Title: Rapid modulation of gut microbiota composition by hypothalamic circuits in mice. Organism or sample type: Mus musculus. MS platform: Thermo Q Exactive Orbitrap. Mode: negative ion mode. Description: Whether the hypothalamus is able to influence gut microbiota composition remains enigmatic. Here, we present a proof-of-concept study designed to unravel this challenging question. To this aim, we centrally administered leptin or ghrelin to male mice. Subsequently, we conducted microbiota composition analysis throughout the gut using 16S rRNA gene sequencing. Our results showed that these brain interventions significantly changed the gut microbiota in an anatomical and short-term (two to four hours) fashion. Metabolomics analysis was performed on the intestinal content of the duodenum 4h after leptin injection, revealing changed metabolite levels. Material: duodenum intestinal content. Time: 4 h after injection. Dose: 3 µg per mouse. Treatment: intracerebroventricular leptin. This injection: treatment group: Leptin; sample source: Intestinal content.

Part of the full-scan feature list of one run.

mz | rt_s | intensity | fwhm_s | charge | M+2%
203.937 | 1012 | 8.4e4 | 71 | - | -
331.199 | 1012 | 5.3e4 | 16 | - | -
160.063 | 1012 | 4.0e4 | 35 | - | -
120.014 | 1012 | 3.9e4 | 22 | - | -
156.032 | 1012 | 3.5e4 | 32 | - | -
213.125 | 1012 | 3.0e4 | 42 | - | -
271.228 | 1012 | 2.9e4 | 32 | - | -
173.083 | 1012 | 2.7e4 | 68 | - | -
215.140 | 1012 | 2.6e4 | 32 | - | -
390.870 | 1012 | 2.6e4 | 29 | - | -
208.935 | 1015 | 1.0e5 | 45 | - | -
172.959 | 1015 | 9.6e4 | 109 | - | -
291.028 | 1015 | 7.2e4 | 13 | - | -
115.016 | 1015 | 5.0e4 | 109 | - | -
84.944 | 1015 | 4.6e4 | 55 | - | -
172.099 | 1015 | 3.8e4 | 13 | - | -
151.041 | 1015 | 2.3e4 | 19 | - | -
235.954 | 1018 | 4.4e5 | 90 | - | -
145.099 | 1018 | 3.6e5 | 16 | - | -
255.010 | 1018 | 7.5e4 | 26 | - | -
326.148 | 1018 | 6.8e4 | 10 | - | -
210.932 | 1018 | 4.8e4 | 113 | - | -
262.989 | 1018 | 2.9e4 | 35 | - | -
73.030 | 1018 | 2.7e4 | 48 | - | -
157.972 | 1018 | 2.6e4 | 38 | - | -
121.031 | 1021 | 2.0e5 | 295 | - | -
244.167 | 1021 | 1.7e5 | 13 | - | -
137.047 | 1021 | 4.2e4 | 26 | - | -
312.929 | 1021 | 2.4e4 | 32 | - | -
88.005 | 1024 | 5.1e4 | 42 | - | -
152.997 | 1024 | 3.0e4 | 39 | - | -
666.163 | 1024 | 2.8e4 | 74 | - | -
225.100 | 1028 | 5.4e5 | 13 | - | -
91.027 | 1028 | 4.1e5 | 29 | - | -
90.980 | 1028 | 2.9e5 | 22 | - | -
96.010 | 1028 | 6.0e4 | 174 | - | -
159.966 | 1028 | 5.5e4 | 61 | - | -
164.949 | 1028 | 4.8e4 | 93 | - | -
252.055 | 1028 | 3.5e4 | 29 | - | -
172.942 | 1028 | 3.1e4 | 39 | - | -
255.110 | 1031 | 6.1e5 | 16 | - | -
182.998 | 1031 | 1.1e5 | 80 | - | -
239.115 | 1031 | 7.3e4 | 13 | - | -
139.005 | 1031 | 3.4e4 | 39 | - | -
160.042 | 1031 | 2.5e4 | 29 | - | -
130.063 | 1034 | 7.1e4 | 106 | - | -
84.991 | 1034 | 4.7e4 | 125 | - | -
224.042 | 1034 | 4.6e4 | 138 | - | -
158.980 | 1037 | 1.3e5 | 77 | - | -
182.998 | 1037 | 1.2e5 | 106 | - | -
217.992 | 1037 | 5.0e4 | 113 | - | -
170.945 | 1037 | 3.7e4 | 71 | - | -
249.942 | 1037 | 3.4e4 | 32 | - | -
245.054 | 1040 | 4.2e4 | 51 | - | -
204.925 | 1040 | 3.3e4 | 42 | - | -
159.068 | 1040 | 3.0e4 | 42 | - | -
181.939 | 1044 | 7.9e4 | 74 | - | -
90.981 | 1047 | 3.8e5 | 19 | - | -
310.932 | 1047 | 4.6e4 | 55 | - | -
114.991 | 1047 | 4.3e4 | 64 | - | -
237.950 | 1047 | 4.2e4 | 135 | - | -
221.903 | 1047 | 3.7e4 | 42 | - | -
154.929 | 1050 | 3.3e4 | 93 | - | -
154.052 | 1050 | 2.5e4 | 32 | - | -
282.121 | 1053 | 2.5e5 | 16 | - | -
91.014 | 1053 | 1.3e5 | 45 | - | -
90.986 | 1053 | 7.4e4 | 35 | - | -
146.925 | 1053 | 5.3e4 | 145 | - | -
156.068 | 1053 | 4.0e4 | 80 | - | -
98.026 | 1053 | 3.5e4 | 39 | - | -
185.058 | 1053 | 3.1e4 | 32 | - | -
183.056 | 1053 | 2.2e4 | 29 | - | -
68.996 | 1057 | 3.4e5 | 35 | - | -
331.101 | 1057 | 5.3e4 | 16 | - | -
268.105 | 1060 | 2.3e5 | 22 | - | -
241.095 | 1060 | 2.2e5 | 26 | - | -
148.045 | 1060 | 1.9e5 | 93 | - | -
265.950 | 1060 | 4.7e4 | 51 | - | -
108.014 | 1060 | 4.6e4 | 19 | - | -
238.932 | 1060 | 3.4e4 | 177 | - | -
211.084 | 1063 | 2.5e5 | 16 | - | -
248.922 | 1063 | 1.6e5 | 193 | - | -
229.005 | 1063 | 9.6e4 | 61 | - | -
289.068 | 1063 | 8.4e4 | 170 | - | -
274.079 | 1063 | 5.0e4 | 19 | - | -
188.934 | 1063 | 4.5e4 | 55 | - | -
130.063 | 1063 | 4.1e4 | 115 | - | -
153.032 | 1063 | 3.4e4 | 26 | - | -
135.052 | 1063 | 3.4e4 | 32 | - | -
325.239 | 1066 | 4.4e4 | 109 | - | -
90.982 | 1069 | 3.8e5 | 42 | - | -
176.918 | 1069 | 7.5e4 | 16 | - | -
304.089 | 1069 | 4.6e4 | 32 | - | -
116.909 | 1076 | 5.0e4 | 77 | - | -
401.292 | 1076 | 4.2e4 | 38 | - | -
255.010 | 1076 | 2.5e4 | 16 | - | -
91.027 | 1079 | 3.2e5 | 19 | - | -
83.026 | 1079 | 1.5e5 | 132 | - | -
164.958 | 1079 | 8.7e4 | 100 | - | -
248.960 | 1079 | 7.7e4 | 177 | - | -
